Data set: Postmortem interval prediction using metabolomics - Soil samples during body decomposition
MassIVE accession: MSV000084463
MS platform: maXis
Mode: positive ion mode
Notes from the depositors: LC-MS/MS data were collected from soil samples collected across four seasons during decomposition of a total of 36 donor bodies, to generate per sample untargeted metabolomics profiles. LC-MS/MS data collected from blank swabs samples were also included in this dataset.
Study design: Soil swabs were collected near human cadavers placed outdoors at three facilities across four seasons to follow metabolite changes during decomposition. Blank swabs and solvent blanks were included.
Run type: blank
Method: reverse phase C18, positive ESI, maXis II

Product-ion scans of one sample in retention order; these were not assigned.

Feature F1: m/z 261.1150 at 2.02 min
mz,intensity
136.1222,70
189.1109,80
199.9986,100
225.1067,84
233.1524,83

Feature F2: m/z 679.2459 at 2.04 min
mz,intensity
337.0467,6
337.1025,47
338.1015,10
365.1345,100
366.1358,20

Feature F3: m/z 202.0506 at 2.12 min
mz,intensity
158.9529,6
181.0221,13
187.8135,5
197.9854,12
202.0496,100

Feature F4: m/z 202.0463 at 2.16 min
mz,intensity
102.0867,10
105.0353,8
202.0485,100

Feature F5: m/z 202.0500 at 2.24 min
mz,intensity
105.0315,12
116.0800,13
179.0086,21
202.0480,100

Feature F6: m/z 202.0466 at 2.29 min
mz,intensity
113.0568,22
184.0757,15
185.0719,9
185.0957,8
197.0142,19
202.0476,100

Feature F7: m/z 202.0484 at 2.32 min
mz,intensity
182.0367,7
183.0304,10
183.1109,21
185.9694,7
202.0461,100

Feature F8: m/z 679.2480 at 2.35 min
mz,intensity
337.1018,50
338.1093,12
365.1321,100
366.1317,20

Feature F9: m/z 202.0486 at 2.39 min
mz,intensity
87.0389,11
157.0205,14
185.0771,16
188.1063,12
202.0478,100

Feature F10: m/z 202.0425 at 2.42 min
mz,intensity
117.0944,8
181.1406,4
202.0463,100

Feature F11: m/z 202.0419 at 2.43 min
mz,intensity
179.0300,22
202.0436,100

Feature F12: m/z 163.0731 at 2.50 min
mz,intensity
104.9981,3
105.0322,45
105.9948,8
163.0702,100

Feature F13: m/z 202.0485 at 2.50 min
mz,intensity
175.0036,100

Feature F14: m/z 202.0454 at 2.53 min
mz,intensity
106.0080,10
109.1040,5
126.0553,6
177.9988,10
184.1329,9
202.0461,100

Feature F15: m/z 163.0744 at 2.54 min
mz,intensity
105.0238,14
163.0722,100

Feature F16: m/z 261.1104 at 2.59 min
mz,intensity
204.0012,100
204.1171,73
245.1990,67

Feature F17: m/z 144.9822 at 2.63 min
mz,intensity
121.9494,11
121.9691,52
121.9915,6
122.0198,27
124.1563,3
131.9599,10
144.9811,100

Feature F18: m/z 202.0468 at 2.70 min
mz,intensity
103.0769,19
105.0161,26
110.0590,15
125.0048,22
141.0899,21
150.0545,16
177.9741,11
185.2291,14
202.0478,100

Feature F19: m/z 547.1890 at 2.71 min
mz,intensity
233.0760,13
337.1053,100
338.0260,4
338.1086,14
339.1162,3

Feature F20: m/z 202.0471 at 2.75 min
mz,intensity
162.1874,3
176.9771,4
183.1288,5
186.0919,7
199.0461,5
202.0506,100

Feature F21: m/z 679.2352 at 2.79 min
mz,intensity
337.0999,49
338.1071,10
365.1339,100
366.1375,25
367.1428,5

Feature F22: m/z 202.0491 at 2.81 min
mz,intensity
89.0588,7
95.0835,7
109.1027,6
135.0760,3
176.9686,5
179.0079,6
202.0495,100

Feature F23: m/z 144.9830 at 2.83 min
mz,intensity
84.9575,26
98.0674,18
104.0124,24
121.9679,79
122.0217,14
131.9634,24
137.0235,16
144.9801,100

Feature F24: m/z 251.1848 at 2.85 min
mz,intensity
99.0700,35
117.0917,100
121.1094,27
163.0783,22
175.1322,26
195.0872,5
213.0063,23
214.9055,10
233.1469,16
238.1994,5
248.0907,27
251.1879,96

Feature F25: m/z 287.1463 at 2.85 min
mz,intensity
98.1120,9
151.9695,8
187.1171,7
215.1183,8
216.1190,7
217.0880,6
220.9423,11
245.0566,6
247.0368,5
251.1836,6
265.0836,8
269.0191,7
287.1449,100

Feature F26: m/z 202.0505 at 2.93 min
mz,intensity
133.0160,23
191.0190,10
202.0510,100

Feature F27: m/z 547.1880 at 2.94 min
mz,intensity
233.0753,11
234.0889,3
337.1066,100
338.0499,4
338.1105,21

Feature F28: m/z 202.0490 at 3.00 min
mz,intensity
95.0849,20
99.0397,22
99.9942,13
202.0491,100

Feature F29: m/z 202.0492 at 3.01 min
mz,intensity
95.0816,10
109.1073,10
121.0583,13
184.1722,3
202.0477,100

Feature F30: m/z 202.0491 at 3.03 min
mz,intensity
157.1043,100
167.1096,80
178.9360,88

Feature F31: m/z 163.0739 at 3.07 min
mz,intensity
102.0605,11
105.0333,49
135.0188,11
163.0719,100

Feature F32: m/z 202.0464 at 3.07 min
mz,intensity
169.1299,10
192.9333,8
202.0484,100

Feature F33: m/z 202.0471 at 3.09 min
mz,intensity
97.0556,14
182.0255,5
183.0218,18
202.0442,100

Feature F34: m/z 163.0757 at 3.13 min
mz,intensity
105.0350,31
106.0408,12
163.0794,100

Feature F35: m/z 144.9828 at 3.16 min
mz,intensity
100.9336,21
103.9580,14
121.9511,14
121.9691,28
131.9640,13
144.9798,100

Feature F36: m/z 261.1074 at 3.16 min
mz,intensity
119.0785,100
227.1662,88
232.9841,47

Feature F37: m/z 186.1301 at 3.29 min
mz,intensity
147.0884,22
163.1172,100
164.1184,13
167.0934,35
171.1018,26
181.1309,43
182.1280,17

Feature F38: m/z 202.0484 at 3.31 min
mz,intensity
87.0371,17
105.0344,12
167.1470,10
173.0756,11
178.9010,12
178.9949,12
187.0287,17
202.0476,100

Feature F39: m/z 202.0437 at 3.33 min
mz,intensity
107.0855,13
150.0556,6
179.0113,21
183.1359,12
202.0459,100

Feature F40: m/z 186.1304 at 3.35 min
mz,intensity
93.0317,15
143.9307,17
145.1047,6
163.0823,15
163.1142,34
164.0200,11
164.1153,12
181.1239,17
186.1304,100

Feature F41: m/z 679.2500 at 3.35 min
mz,intensity
337.1040,49
338.1045,8
365.1332,100
366.0797,4
366.1361,21
367.1468,4

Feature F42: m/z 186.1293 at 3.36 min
mz,intensity
101.0392,20
116.9500,17
163.0668,20
163.1170,54
163.9451,20
164.0915,19
168.1028,15
170.0948,22
186.1267,100

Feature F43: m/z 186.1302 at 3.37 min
mz,intensity
85.0619,10
127.1012,17
145.1022,15
151.1109,13
151.1407,5
160.9912,19
163.0572,17
163.1167,46
167.1351,15
173.1004,13
178.9897,18
181.0727,10
181.1189,33
186.1334,100

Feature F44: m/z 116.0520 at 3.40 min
mz,intensity
75.0283,25
93.0359,52
116.0544,100

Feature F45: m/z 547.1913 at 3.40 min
mz,intensity
233.0738,16
337.1034,100
338.1025,19

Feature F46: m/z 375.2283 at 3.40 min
mz,intensity
105.0761,100
149.0616,81
197.9038,37
223.0257,73
259.1559,42
313.1949,78
319.1671,91
344.8926,52
357.0854,82
372.9201,46
373.2110,81

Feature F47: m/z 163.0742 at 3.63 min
mz,intensity
105.0308,29
163.0732,100

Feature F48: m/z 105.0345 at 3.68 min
mz,intensity
96.6058,10
105.0344,100

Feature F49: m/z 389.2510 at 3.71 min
mz,intensity
149.0271,1
166.9151,2
167.0401,1
233.0802,1
259.0472,1
271.1513,1
287.2904,1
310.1855,1
347.9828,1
387.0928,1
387.1230,1
387.2332,13
389.2474,100

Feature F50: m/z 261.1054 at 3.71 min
mz,intensity
105.0277,52
173.0535,95
188.2372,18
237.1147,61
238.1307,98
239.1534,59
243.0615,79
243.0889,46
245.1004,100

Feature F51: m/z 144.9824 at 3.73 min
mz,intensity
79.0194,21
84.9633,26
103.9568,62
121.9637,100
123.9718,23
131.9528,18
144.9808,55

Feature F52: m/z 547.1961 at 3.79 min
mz,intensity
233.0805,19
234.0827,4
337.1063,100
338.1043,15
339.1158,4

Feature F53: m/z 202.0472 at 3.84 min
mz,intensity
87.0184,73
105.0257,100
151.1386,60
164.9209,65
171.0684,45
183.0983,57

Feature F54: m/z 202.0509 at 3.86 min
mz,intensity
134.0062,9
160.9888,17
184.1105,12
185.0860,17
196.0638,17
202.0500,100

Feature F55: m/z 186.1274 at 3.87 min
mz,intensity
127.0919,25
163.1069,79
163.9097,9
164.0639,3
164.1121,9
181.0143,19
181.1035,12
181.1261,41
182.1280,9
186.1297,100

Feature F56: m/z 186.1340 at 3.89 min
mz,intensity
96.0069,11
107.0458,11
121.0711,14
127.0874,9
128.1011,12
128.1224,4
143.0920,8
145.1045,14
159.1191,13
163.1086,100
164.1130,19
167.0729,8
181.0609,11
181.1275,65
182.1093,16

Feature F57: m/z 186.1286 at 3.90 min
mz,intensity
77.0089,12
93.0377,16
95.0156,6
105.0183,10
105.0378,7
145.0914,10
145.1083,8
146.1039,15
162.9991,9
163.0651,6
163.1126,72
163.1510,4
164.1151,8
168.1174,5
169.0794,6
175.0569,9
181.1237,61
186.1282,100

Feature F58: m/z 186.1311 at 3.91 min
mz,intensity
103.0767,2
105.0336,3
117.0640,5
127.0977,13
128.0986,2
139.1104,7
145.0964,15
146.0957,9
163.0711,6
163.1141,53
164.0023,3
164.1174,19
181.1293,16
186.1323,100

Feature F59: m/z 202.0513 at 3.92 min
mz,intensity
181.0419,26
183.1055,19
184.1020,11
202.0512,100

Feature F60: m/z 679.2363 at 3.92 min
mz,intensity
337.1008,60
338.1038,10
365.1345,100
366.1384,22
